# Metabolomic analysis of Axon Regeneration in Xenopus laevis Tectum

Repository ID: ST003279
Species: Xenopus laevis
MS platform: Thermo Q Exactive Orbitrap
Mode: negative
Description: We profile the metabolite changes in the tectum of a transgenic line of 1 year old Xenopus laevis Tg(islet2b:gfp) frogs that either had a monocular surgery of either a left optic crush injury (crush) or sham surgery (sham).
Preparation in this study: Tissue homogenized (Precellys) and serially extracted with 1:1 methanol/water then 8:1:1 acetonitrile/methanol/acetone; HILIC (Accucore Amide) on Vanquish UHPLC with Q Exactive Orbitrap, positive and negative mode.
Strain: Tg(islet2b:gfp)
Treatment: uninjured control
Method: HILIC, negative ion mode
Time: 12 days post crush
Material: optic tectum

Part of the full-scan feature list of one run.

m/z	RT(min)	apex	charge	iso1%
161.8750	2.49	1.0e4	-	-
269.7463	2.49	9.8e3	-	-
93.0067	2.51	3.2e4	-	-
102.9556	2.51	2.4e4	-	-
68.9944	2.58	3.0e4	-	-
158.8700	2.61	9.0e3	-	-
178.8798	2.63	8.6e4	-	-
186.1031	2.63	4.9e4	-	-
158.9902	2.65	1.8e5	-	-
160.8417	2.65	8.5e4	-	-
194.9881	2.65	3.3e4	-	-
139.0010	2.65	2.7e4	-	-
224.9826	2.65	2.6e4	-	-
109.9985	2.65	2.6e4	-	-
82.9529	2.66	4.4e4	-	-
137.0082	2.66	2.5e4	-	-
132.8693	2.66	1.2e4	-	-
123.9011	2.72	2.1e5	-	-
178.8799	2.72	1.7e5	-	-
193.8151	2.72	1.6e5	-	-
352.0731	2.72	1.5e5	1	13
159.8687	2.72	1.5e5	-	-
138.8592	2.72	1.4e5	-	-
107.9927	2.72	1.3e5	-	-
129.9749	2.72	1.1e5	-	-
190.9280	2.72	1.0e5	-	-
125.8992	2.72	9.5e4	-	-
186.0015	2.72	9.5e4	-	-
262.9763	2.72	9.4e4	-	-
146.9651	2.72	8.7e4	-	-
173.0844	2.72	8.5e4	-	-
227.7937	2.72	8.1e4	1	6
198.8081	2.72	8.0e4	-	-
191.8547	2.72	8.0e4	-	-
386.0752	2.72	7.7e4	1	18
68.9944	2.72	7.5e4	-	-
180.8781	2.72	7.1e4	-	-
305.9636	2.72	7.0e4	-	-
180.9725	2.72	6.3e4	-	-
307.9612	2.72	5.9e4	-	-
119.9460	2.72	5.9e4	-	-
220.8140	2.72	5.7e4	-	-
125.8981	2.72	5.6e4	-	-
218.8169	2.72	5.5e4	-	-
224.8034	2.72	5.5e4	-	-
109.9985	2.72	5.2e4	-	-
128.9586	2.72	5.1e4	-	-
277.1310	2.72	4.9e4	1	10
185.8652	2.72	4.6e4	-	-
144.9909	2.72	4.5e4	-	-
249.0995	2.72	4.4e4	-	-
436.0719	2.72	4.3e4	-	-
208.9875	2.72	4.3e4	-	-
172.0831	2.72	4.2e4	-	-
263.1154	2.72	4.1e4	-	-
142.8958	2.72	4.1e4	-	-
146.9075	2.72	3.8e4	-	-
178.8149	2.72	3.7e4	-	-
248.9734	2.72	3.7e4	-	-
176.8168	2.72	3.5e4	-	-
105.9593	2.72	3.4e4	-	-
163.9075	2.72	3.3e4	-	-
235.9261	2.72	3.2e4	-	-
94.0035	2.72	3.0e4	-	-
127.8963	2.72	2.7e4	-	-
207.9183	2.72	2.7e4	-	-
189.9311	2.72	2.6e4	-	-
137.9936	2.72	2.5e4	-	-
226.8013	2.72	2.5e4	-	-
236.0809	2.72	2.4e4	-	-
309.9588	2.72	2.3e4	-	-
298.9433	2.72	2.3e4	-	-
118.0135	2.72	2.2e4	-	-
141.8672	2.72	2.2e4	-	-
197.9629	2.72	2.2e4	-	-
159.8780	2.72	2.1e4	-	-
212.8844	2.72	2.1e4	-	-
408.1796	2.72	2.1e4	1	26
146.9378	2.72	2.1e4	-	-
197.8894	2.72	1.9e4	-	-
180.9230	2.72	1.9e4	-	-
368.0844	2.72	1.8e4	-	-
241.7579	2.72	1.8e4	-	-
258.9162	2.72	1.8e4	-	-
362.9700	2.72	1.7e4	-	-
197.8123	2.72	1.7e4	-	-
222.8112	2.72	1.7e4	-	-
85.9984	2.72	1.6e4	-	-
170.9436	2.72	1.6e4	-	-
300.9797	2.72	1.5e4	-	-
239.7604	2.72	1.5e4	-	-
148.9057	2.72	1.4e4	-	-
143.8643	2.72	1.4e4	-	-
144.8940	2.72	1.4e4	-	-
212.8344	2.72	1.4e4	-	-
141.0197	2.72	1.3e4	-	-
172.1101	2.72	1.3e4	-	-
346.8721	2.72	1.2e4	-	-
161.8751	2.72	1.2e4	-	-
378.1253	2.72	1.2e4	-	-
166.9072	2.72	1.2e4	-	-
167.9247	2.72	1.1e4	-	-
165.9059	2.72	1.0e4	-	-
275.8243	2.72	1.0e4	-	-
139.8960	2.72	9.9e3	-	-
235.9988	2.72	9.9e3	-	-
118.9914	2.72	9.8e3	-	-
273.8276	2.72	9.8e3	-	-
288.0879	2.72	9.6e3	-	-
172.0629	2.72	9.5e3	-	-
180.8131	2.72	9.4e3	-	-
316.9483	2.72	9.3e3	-	-
197.8022	2.72	9.1e3	-	-
179.9023	2.72	8.8e3	-	-
165.9023	2.72	8.6e3	-	-
210.8837	2.72	8.6e3	-	-
259.0951	2.72	8.6e3	-	-
121.9121	2.72	8.4e3	-	-
152.9247	2.72	8.4e3	-	-
536.0658	2.72	8.3e3	-	-
182.8739	2.72	8.1e3	-	-
197.8024	2.73	1.2e4	-	-
138.0188	2.73	1.2e4	-	-
190.9281	2.75	6.5e4	-	-
159.8687	2.75	5.2e4	-	-
105.0182	2.75	2.1e4	-	-
155.9698	2.75	1.2e4	-	-
82.9707	2.77	2.1e5	-	-
82.9529	2.77	1.9e5	-	-
84.9500	2.77	6.1e4	-	-
180.8991	2.77	2.8e4	-	-
172.0818	2.77	2.7e4	-	-
89.0232	2.77	1.7e4	-	-
135.0749	2.77	1.2e4	-	-
175.9805	2.77	8.4e3	-	-
218.0875	2.77	8.4e3	-	-
144.9909	2.78	5.4e4	-	-
294.9825	2.78	2.8e4	-	-
84.0078	2.78	1.2e4	-	-
164.8355	2.82	2.1e5	-	-
173.0846	2.82	2.0e5	1	9
84.9500	2.82	1.9e5	-	-
205.8394	2.82	1.9e5	-	-
207.8365	2.82	1.9e5	-	-
391.1896	2.82	1.8e5	1	26
381.1608	2.82	1.7e5	1	23
136.8610	2.82	1.5e5	-	-
257.8195	2.82	1.3e5	-	-
255.8224	2.82	1.3e5	-	-
107.9927	2.82	1.3e5	-	-
421.2272	2.82	1.1e5	-	-
345.1839	2.82	1.1e5	1	18
232.1092	2.82	9.9e4	-	-
148.0066	2.82	9.3e4	-	-
260.1408	2.82	9.1e4	1	13
137.0083	2.82	8.8e4	-	-
180.9726	2.82	8.0e4	-	-
328.1284	2.82	7.7e4	1	11
129.9749	2.82	7.4e4	-	-
156.0560	2.82	7.3e4	-	-
102.9557	2.82	7.0e4	-	-
246.1250	2.82	6.3e4	-	-
215.1381	2.82	6.0e4	-	-
139.0011	2.82	5.5e4	-	-
135.9701	2.82	5.3e4	-	-
231.0710	2.82	5.0e4	-	-
300.0972	2.82	5.0e4	1	18
158.8460	2.82	4.9e4	-	-
209.8336	2.82	4.8e4	-	-
325.1848	2.82	4.0e4	-	-
314.1128	2.82	3.9e4	-	-
248.9606	2.82	3.7e4	-	-
219.8553	2.82	3.5e4	-	-
259.8167	2.82	3.5e4	-	-
92.9269	2.82	3.2e4	-	-
164.0041	2.82	2.9e4	-	-
219.0907	2.82	2.8e4	-	-
167.9312	2.82	2.7e4	-	-
104.9528	2.82	2.7e4	-	-
170.8703	2.82	2.6e4	-	-
173.0938	2.82	2.6e4	-	-
166.8326	2.82	2.5e4	-	-
221.8524	2.82	2.4e4	-	-
287.0787	2.82	2.4e4	-	-
140.9120	2.82	2.4e4	-	-
196.9466	2.82	2.3e4	-	-
131.0354	2.82	2.1e4	-	-
441.6819	2.82	2.0e4	-	-
270.0656	2.82	2.0e4	-	-
172.8673	2.82	1.8e4	-	-
439.6847	2.82	1.8e4	-	-
318.0876	2.82	1.7e4	-	-
321.1032	2.82	1.7e4	-	-
264.1358	2.82	1.6e4	-	-
339.2003	2.82	1.6e4	-	-
162.9021	2.82	1.6e4	-	-
438.2439	2.82	1.5e4	-	-
284.0812	2.82	1.5e4	-	-
163.8387	2.82	1.4e4	-	-
443.6789	2.82	1.4e4	-	-
163.8463	2.82	1.3e4	-	-
224.0773	2.82	1.3e4	-	-
142.9090	2.82	1.3e4	-	-
300.0316	2.82	1.3e4	-	-
130.9558	2.82	1.2e4	-	-
405.2052	2.82	1.1e4	-	-
177.8442	2.82	1.1e4	-	-
98.9057	2.82	1.0e4	-	-
203.8441	2.82	1.0e4	-	-
87.7110	2.82	8.7e3	-	-
100.9039	2.82	8.6e3	-	-
160.8416	2.85	1.6e5	-	-
92.0060	2.85	9.5e4	-	-
391.1895	2.92	2.1e5	1	22
209.0678	2.92	2.0e5	1	6
173.0845	2.92	1.9e5	-	-
381.1606	2.92	1.8e5	-	-
345.1839	2.92	1.4e5	-	-
244.9855	2.92	1.3e5	-	-
196.8110	2.92	1.0e5	-	-
128.9587	2.92	1.0e5	-	-
232.1091	2.92	1.0e5	-	-
246.1250	2.92	9.5e4	-	-
105.0182	2.92	8.8e4	-	-
260.1408	2.92	8.6e4	-	-
68.9944	2.92	7.4e4	-	-
102.9557	2.92	6.3e4	-	-
178.8798	2.92	6.0e4	-	-
144.9909	2.92	5.9e4	-	-
383.1577	2.92	5.8e4	-	-
172.0923	2.92	5.5e4	-	-
236.0959	2.92	4.9e4	-	-
305.9636	2.92	4.8e4	-	-
250.1118	2.92	4.7e4	-	-
344.9793	2.92	4.6e4	-	-
222.0802	2.92	4.4e4	1	4
194.9882	2.92	4.4e4	-	-
92.9269	2.92	4.3e4	-	-
594.3228	2.92	4.3e4	1	40
168.9887	2.92	4.2e4	-	-
298.0967	2.92	4.0e4	-	-
135.9701	2.92	3.9e4	-	-
219.0906	2.92	3.9e4	-	-
137.0082	2.92	3.7e4	-	-
153.9914	2.92	3.7e4	-	-
180.8781	2.92	3.0e4	-	-
191.0000	2.92	3.0e4	-	-
265.1482	2.92	2.9e4	-	-
88.0028	2.92	2.9e4	-	-
197.8021	2.92	2.9e4	-	-
89.0232	2.92	2.8e4	-	-
422.2305	2.92	2.8e4	-	-
311.1690	2.92	2.6e4	-	-
498.2803	2.92	2.6e4	-	-
264.1356	2.92	2.1e4	-	-
172.1473	2.92	1.9e4	-	-
318.0876	2.92	1.7e4	-	-
202.8022	2.92	1.7e4	-	-
288.0882	2.92	1.7e4	-	-
438.2436	2.92	1.7e4	-	-
387.0785	2.92	1.5e4	-	-
172.1015	2.92	1.4e4	-	-
252.1089	2.92	1.4e4	-	-
160.8384	2.92	1.4e4	-	-
408.1797	2.92	1.3e4	-	-
272.0626	2.92	1.3e4	-	-
484.2644	2.92	1.3e4	-	-
259.0013	2.92	1.3e4	-	-
180.9887	2.92	1.2e4	-	-
75.0075	2.92	1.2e4	-	-
405.2051	2.92	1.2e4	-	-
409.1918	2.92	1.2e4	-	-
297.1533	2.92	1.2e4	-	-
130.9560	2.92	1.2e4	-	-
329.1317	2.92	1.1e4	-	-
432.0968	2.92	1.0e4	-	-
518.0748	2.92	1.0e4	-	-
87.7105	2.92	9.6e3	-	-
130.9915	2.92	8.8e3	-	-
635.8565	2.92	8.3e3	-	-
82.9707	2.94	2.1e5	-	-
144.0559	2.94	1.2e4	-	-
257.8195	2.98	2.2e5	-	-
255.8224	2.98	2.1e5	-	-
148.0066	2.98	1.5e5	-	-
198.8080	2.98	1.3e5	1	12
156.0560	2.98	1.3e5	1	13
189.8577	2.98	1.1e5	-	-
138.8593	2.98	1.0e5	-	-
159.8687	2.98	9.2e4	-	-
158.8461	2.98	8.3e4	-	-
211.0649	2.98	7.0e4	-	-
259.8167	2.98	6.7e4	-	-
231.0710	2.98	6.4e4	-	-
140.9120	2.98	5.4e4	-	-
206.0126	2.98	5.0e4	-	-
119.9460	2.98	4.6e4	-	-
307.9611	2.98	4.4e4	-	-
126.9349	2.98	4.2e4	-	-
167.9312	2.98	4.2e4	-	-
382.1640	2.98	4.1e4	-	-
180.9726	2.98	4.1e4	-	-
270.0656	2.98	4.0e4	-	-
180.8990	2.98	4.0e4	-	-
123.9011	2.98	3.9e4	-	-
170.8703	2.98	3.8e4	-	-
197.8128	2.98	3.8e4	-	-
163.8388	2.98	3.5e4	-	-
182.9880	2.98	3.4e4	-	-
189.9311	2.98	3.3e4	-	-
188.8971	2.98	3.3e4	-	-
117.0183	2.98	3.3e4	-	-
164.0041	2.98	3.2e4	-	-
284.0812	2.98	3.0e4	-	-
135.0749	2.98	3.0e4	-	-
128.9320	2.98	3.0e4	-	-
142.9090	2.98	2.8e4	-	-
129.9749	2.98	2.8e4	-	-
293.0897	2.98	2.5e4	-	-
146.9651	2.98	2.5e4	-	-
433.2366	2.98	2.4e4	-	-
321.1032	2.98	2.4e4	-	-
346.1872	2.98	2.4e4	-	-
118.9298	2.98	2.4e4	-	-
287.1518	2.98	2.2e4	-	-
209.0614	2.98	2.2e4	-	-
150.9408	2.98	2.1e4	-	-
182.0221	2.98	2.1e4	-	-
248.9606	2.98	2.1e4	-	-
300.0316	2.98	2.0e4	-	-
191.8546	2.98	1.9e4	-	-
231.9317	2.98	1.9e4	-	-
129.0548	2.98	1.8e4	-	-
138.0188	2.98	1.8e4	-	-
115.0026	2.98	1.7e4	-	-
159.8446	2.98	1.6e4	-	-
384.1611	2.98	1.6e4	-	-
423.2075	2.98	1.6e4	-	-
125.8993	2.98	1.6e4	-	-
131.9893	2.98	1.5e4	-	-
419.2209	2.98	1.5e4	-	-
172.8672	2.98	1.5e4	-	-
129.0184	2.98	1.4e4	-	-
167.8361	2.98	1.4e4	-	-
261.1441	2.98	1.4e4	-	-
789.4006	2.98	1.4e4	-	-
257.0468	2.98	1.4e4	-	-
221.8523	2.98	1.4e4	-	-
192.0510	2.98	1.3e4	-	-
131.0353	2.98	1.3e4	-	-
220.0976	2.98	1.3e4	-	-
253.8271	2.98	1.3e4	-	-
169.8330	2.98	1.3e4	-	-
302.0286	2.98	1.2e4	-	-
144.9766	2.98	1.2e4	-	-
126.9040	2.98	1.2e4	-	-
182.8962	2.98	1.1e4	-	-
179.9022	2.98	1.1e4	-	-
247.1283	2.98	1.1e4	-	-
233.1125	2.98	1.1e4	-	-
165.9024	2.98	1.1e4	-	-
293.1764	2.98	1.0e4	-	-
177.8442	2.98	1.0e4	-	-
145.0498	2.98	9.9e3	-	-
125.8982	2.98	9.7e3	-	-
164.1016	2.98	8.6e3	-	-
116.0244	2.98	8.5e3	-	-
132.0194	2.98	8.2e3	-	-
164.8354	3.01	1.4e5	1	5
117.0196	3.01	1.3e4	-	-
238.0931	3.01	1.0e4	-	-
178.9766	3.03	1.8e5	-	-
114.0163	3.03	1.2e4	-	-
213.9823	3.05	8.5e3	-	-
258.9849	3.06	2.1e4	-	-
189.8575	3.10	4.0e4	-	-
148.9517	3.10	2.4e4	-	-
102.9556	3.15	2.0e4	-	-
164.8354	3.17	1.9e5	-	-
200.1190	3.17	1.9e5	1	13
186.0015	3.17	1.2e5	1	4
173.0845	3.17	1.1e5	-	-
190.9280	3.17	1.1e5	-	-
178.8798	3.17	6.1e4	-	-
129.9748	3.17	4.7e4	-	-
156.0559	3.17	4.4e4	-	-
224.8034	3.17	4.2e4	-	-
232.1092	3.17	4.0e4	-	-
139.0010	3.17	3.8e4	-	-
215.1381	3.17	3.4e4	-	-
84.9894	3.17	3.0e4	-	-
231.0711	3.17	2.5e4	-	-
441.6817	3.17	1.4e4	-	-
212.8842	3.17	1.4e4	-	-
148.9056	3.17	1.3e4	-	-
237.0880	3.17	1.0e4	-	-
107.9928	3.19	1.2e5	-	-
262.9763	3.19	5.8e4	-	-
128.9586	3.19	5.4e4	-	-
194.9882	3.19	4.2e4	-	-
